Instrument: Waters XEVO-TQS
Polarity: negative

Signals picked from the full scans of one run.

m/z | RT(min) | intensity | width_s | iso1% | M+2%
207.552 | 3.23 | 2.4e6 | 24 | - | -
326.433 | 3.23 | 2.1e6 | 40 | - | -
207.488 | 3.23 | 1.5e6 | 21 | - | -
340.389 | 3.23 | 1.5e6 | 26 | - | -
127.781 | 3.27 | 7.1e6 | 13 | - | -
128.165 | 3.27 | 5.6e6 | 24 | - | -
127.717 | 3.27 | 5.5e6 | 18 | - | -
127.652 | 3.27 | 5.2e6 | 13 | - | -
136.936 | 3.27 | 2.6e6 | 29 | - | -
134.759 | 3.27 | 2.1e6 | 34 | - | -
179.959 | 3.27 | 1.4e6 | 26 | - | -
61.899 | 3.31 | 5.4e6 | 29 | - | -
61.579 | 3.31 | 4.0e6 | 82 | - | -
339.493 | 3.31 | 3.3e6 | 50 | - | -
61.515 | 3.31 | 3.1e6 | 82 | - | -
297.370 | 3.31 | 3.0e6 | 45 | - | -
134.823 | 3.31 | 2.7e6 | 32 | - | -
225.669 | 3.31 | 2.2e6 | 24 | - | -
180.087 | 3.31 | 2.1e6 | 18 | - | -
451.582 | 3.31 | 1.8e6 | 29 | - | -
134.567 | 3.31 | 1.7e6 | 13 | - | -
450.237 | 3.36 | 7.3e6 | 34 | - | -
450.302 | 3.36 | 7.2e6 | 37 | - | -
449.917 | 3.36 | 7.1e6 | 47 | - | -
284.310 | 3.36 | 6.6e6 | 26 | - | -
449.853 | 3.36 | 6.0e6 | 47 | - | -
255.950 | 3.36 | 5.8e6 | 34 | - | -
324.577 | 3.36 | 5.6e6 | 37 | - | -
478.339 | 3.36 | 5.4e6 | 82 | - | -
478.147 | 3.36 | 5.3e6 | 37 | - | -
62.027 | 3.36 | 5.2e6 | 42 | - | -
449.789 | 3.36 | 5.1e6 | 34 | - | -
256.270 | 3.36 | 4.6e6 | 26 | - | -
255.758 | 3.36 | 4.6e6 | 32 | - | -
62.155 | 3.36 | 4.2e6 | 90 | - | -
62.219 | 3.36 | 3.8e6 | 50 | - | -
256.398 | 3.36 | 3.7e6 | 47 | - | -
477.763 | 3.36 | 3.2e6 | 105 | - | -
478.659 | 3.36 | 3.2e6 | 74 | - | -
450.942 | 3.36 | 3.1e6 | 55 | - | -
134.887 | 3.36 | 3.0e6 | 34 | - | -
134.695 | 3.36 | 3.0e6 | 16 | - | -
296.538 | 3.36 | 2.6e6 | 26 | - | -
325.665 | 3.36 | 2.6e6 | 16 | - | -
284.630 | 3.36 | 2.5e6 | 76 | - | -
312.030 | 3.36 | 2.3e6 | 32 | - | -
253.005 | 3.36 | 2.0e6 | 32 | - | -
119.009 | 3.36 | 2.0e6 | 21 | - | -
479.107 | 3.36 | 1.9e6 | 29 | - | -
312.542 | 3.36 | 1.8e6 | 40 | - | -
312.478 | 3.36 | 1.4e6 | 13 | - | -
449.981 | 3.40 | 7.1e6 | 76 | - | -
450.045 | 3.40 | 6.8e6 | 29 | - | -
254.606 | 3.40 | 6.7e6 | 37 | - | -
477.891 | 3.40 | 6.5e6 | 21 | - | -
311.454 | 3.40 | 6.4e6 | 37 | - | -
283.990 | 3.40 | 4.7e6 | 40 | - | -
338.661 | 3.40 | 4.6e6 | 74 | - | -
478.403 | 3.40 | 4.6e6 | 63 | - | -
451.326 | 3.40 | 4.3e6 | 40 | - | -
284.374 | 3.40 | 4.0e6 | 55 | - | -
312.350 | 3.40 | 3.4e6 | 47 | - | -
256.462 | 3.40 | 3.4e6 | 82 | - | -
451.198 | 3.40 | 3.2e6 | 87 | - | -
340.197 | 3.40 | 3.1e6 | 21 | - | -
338.533 | 3.40 | 3.1e6 | 26 | - | -
296.602 | 3.40 | 2.9e6 | 26 | - | -
479.043 | 3.40 | 2.3e6 | 42 | - | -
116.320 | 3.40 | 2.2e6 | 74 | - | -
253.326 | 3.40 | 2.2e6 | 18 | - | -
95.192 | 3.40 | 2.1e6 | 18 | - | -
204.287 | 3.40 | 2.0e6 | 40 | - | -
451.646 | 3.40 | 2.0e6 | 16 | - | -
449.597 | 3.40 | 2.0e6 | 24 | - | -
478.851 | 3.40 | 1.7e6 | 34 | - | -
227.398 | 3.40 | 1.7e6 | 24 | - | -
311.710 | 3.40 | 1.7e6 | 55 | - | -
120.866 | 3.44 | 6.9e6 | 21 | - | -
478.275 | 3.44 | 5.9e6 | 47 | - | -
283.734 | 3.44 | 5.6e6 | 97 | - | -
297.114 | 3.44 | 5.2e6 | 40 | - | -
477.955 | 3.44 | 5.0e6 | 63 | - | -
284.438 | 3.44 | 4.8e6 | 50 | - | -
283.798 | 3.44 | 4.6e6 | 97 | - | -
325.921 | 3.44 | 4.5e6 | 18 | - | -
310.493 | 3.44 | 4.4e6 | 11 | - | -
478.595 | 3.44 | 3.5e6 | 21 | - | -
146.987 | 3.44 | 3.4e6 | 69 | - | -
296.794 | 3.44 | 3.4e6 | 29 | - | -
312.222 | 3.44 | 3.3e6 | 69 | - | -
477.699 | 3.44 | 3.3e6 | 29 | - | -
311.774 | 3.44 | 2.5e6 | 21 | - | -
94.936 | 3.44 | 2.0e6 | 24 | - | -
165.874 | 3.44 | 1.7e6 | 13 | - | -
477.635 | 3.44 | 1.6e6 | 16 | - | -
120.994 | 3.49 | 6.5e6 | 21 | - | -
165.362 | 3.49 | 6.5e6 | 16 | - | -
283.670 | 3.49 | 6.4e6 | 53 | - | -
120.674 | 3.49 | 6.2e6 | 16 | - | -
120.802 | 3.49 | 6.1e6 | 18 | - | -
120.738 | 3.49 | 6.0e6 | 21 | - | -
121.250 | 3.49 | 5.4e6 | 18 | - | -
478.083 | 3.49 | 5.2e6 | 79 | - | -
120.610 | 3.49 | 5.2e6 | 18 | - | -
164.401 | 3.49 | 4.7e6 | 21 | - | -
449.725 | 3.49 | 4.5e6 | 71 | - | -
256.142 | 3.49 | 4.2e6 | 37 | - | -
121.314 | 3.49 | 3.9e6 | 21 | - | -
326.113 | 3.49 | 3.5e6 | 26 | - | -
451.454 | 3.49 | 3.4e6 | 32 | - | -
451.390 | 3.49 | 3.2e6 | 37 | - | -
326.177 | 3.49 | 3.1e6 | 34 | - | -
296.666 | 3.49 | 3.1e6 | 37 | - | -
134.951 | 3.49 | 2.8e6 | 42 | - | -
340.325 | 3.49 | 1.9e6 | 21 | - | -
326.305 | 3.49 | 1.7e6 | 45 | - | -
121.186 | 3.53 | 6.9e6 | 21 | - | -
121.122 | 3.53 | 6.7e6 | 16 | - | -
478.467 | 3.53 | 5.0e6 | 34 | - | -
478.211 | 3.53 | 4.8e6 | 34 | - | -
283.862 | 3.53 | 4.7e6 | 47 | - | -
326.369 | 3.53 | 4.1e6 | 18 | - | -
478.531 | 3.53 | 3.7e6 | 87 | - | -
165.810 | 3.53 | 3.4e6 | 18 | - | -
254.542 | 3.53 | 3.4e6 | 24 | - | -
120.546 | 3.53 | 3.2e6 | 16 | - | -
94.808 | 3.53 | 2.7e6 | 29 | - | -
121.378 | 3.53 | 2.5e6 | 16 | - | -
134.631 | 3.53 | 2.2e6 | 21 | - | -
146.539 | 3.53 | 2.2e6 | 37 | - | -
339.749 | 3.53 | 1.7e6 | 24 | - | -
178.422 | 3.53 | 1.5e6 | 34 | - | -
310.749 | 3.58 | 7.6e6 | 37 | - | -
282.582 | 3.58 | 5.2e6 | 32 | - | -
312.158 | 3.58 | 4.4e6 | 29 | - | -
478.019 | 3.58 | 4.1e6 | 50 | - | -
117.281 | 3.58 | 3.9e6 | 121 | - | -
312.094 | 3.58 | 2.8e6 | 61 | - | -
339.621 | 3.58 | 1.5e6 | 18 | - | -
284.054 | 3.62 | 5.2e6 | 42 | - | -
61.963 | 3.62 | 5.1e6 | 76 | - | -
256.206 | 3.62 | 4.4e6 | 34 | - | -
312.670 | 3.62 | 3.2e6 | 32 | - | -
221.764 | 3.62 | 1.8e6 | 34 | - | -
478.723 | 3.66 | 3.0e6 | 34 | - | -
62.283 | 3.66 | 3.0e6 | 26 | - | -
61.451 | 3.66 | 1.8e6 | 34 | - | -
180.023 | 3.71 | 2.1e6 | 34 | - | -
478.979 | 3.71 | 2.0e6 | 92 | - | -
284.246 | 3.75 | 4.6e6 | 34 | - | -
325.985 | 3.75 | 3.1e6 | 45 | - | -
223.877 | 3.75 | 2.9e6 | 34 | - | -
325.601 | 3.75 | 2.7e6 | 82 | - | -
365.163 | 3.75 | 1.8e6 | 24 | - | -
284.694 | 3.75 | 1.5e6 | 16 | - | -
211.137 | 3.80 | 4.8e6 | 50 | - | -
210.945 | 3.80 | 4.3e6 | 32 | - | -
210.881 | 3.80 | 3.6e6 | 50 | - | -
304.860 | 3.80 | 2.7e6 | 26 | - | -
146.475 | 3.80 | 2.7e6 | 32 | - | -
223.237 | 3.80 | 2.4e6 | 16 | - | -
337.252 | 3.80 | 2.2e6 | 37 | - | -
151.405 | 3.80 | 2.1e6 | 29 | - | -
337.188 | 3.80 | 1.7e6 | 11 | - | -
212.481 | 3.84 | 5.9e6 | 58 | - | -
211.201 | 3.84 | 4.9e6 | 47 | - | -
210.753 | 3.84 | 4.6e6 | 47 | - | -
312.990 | 3.84 | 3.7e6 | 11 | - | -
305.180 | 3.84 | 3.0e6 | 32 | - | -
207.616 | 3.84 | 2.9e6 | 55 | - | -
304.924 | 3.84 | 2.7e6 | 26 | - | -
208.128 | 3.84 | 2.6e6 | 18 | - | -
304.540 | 3.84 | 2.2e6 | 21 | - | -
223.301 | 3.84 | 1.9e6 | 18 | - | -
117.217 | 3.88 | 6.8e6 | 100 | - | -
147.051 | 3.88 | 3.2e6 | 13 | - | -
365.355 | 3.88 | 2.3e6 | 18 | - | -
223.108 | 3.88 | 1.8e6 | 21 | - | -
477.699 | 3.88 | 1.6e6 | 24 | - | -
211.009 | 3.93 | 4.6e6 | 45 | - | -
146.795 | 3.93 | 4.2e6 | 13 | - | -
299.162 | 3.93 | 3.3e6 | 47 | - | -
222.852 | 3.93 | 2.9e6 | 21 | - | -
299.034 | 3.93 | 2.8e6 | 47 | - | -
312.414 | 3.93 | 2.4e6 | 53 | - | -
223.429 | 3.93 | 2.3e6 | 37 | - | -
124.195 | 3.97 | 7.3e6 | 55 | - | -
125.604 | 3.97 | 6.9e6 | 55 | - | -
205.311 | 3.97 | 6.7e6 | 29 | - | -
212.417 | 3.97 | 5.8e6 | 53 | - | -
140.393 | 3.97 | 5.1e6 | 13 | - | -
200.765 | 3.97 | 5.0e6 | 42 | - | -
210.817 | 3.97 | 4.8e6 | 47 | - | -
211.265 | 3.97 | 3.7e6 | 40 | - | -
210.625 | 3.97 | 3.3e6 | 32 | - | -
298.842 | 3.97 | 2.9e6 | 45 | - | -
208.000 | 3.97 | 2.7e6 | 61 | - | -
298.714 | 3.97 | 2.7e6 | 40 | - | -
128.101 | 3.97 | 2.3e6 | 34 | - | -
364.779 | 3.97 | 1.7e6 | 13 | - | -
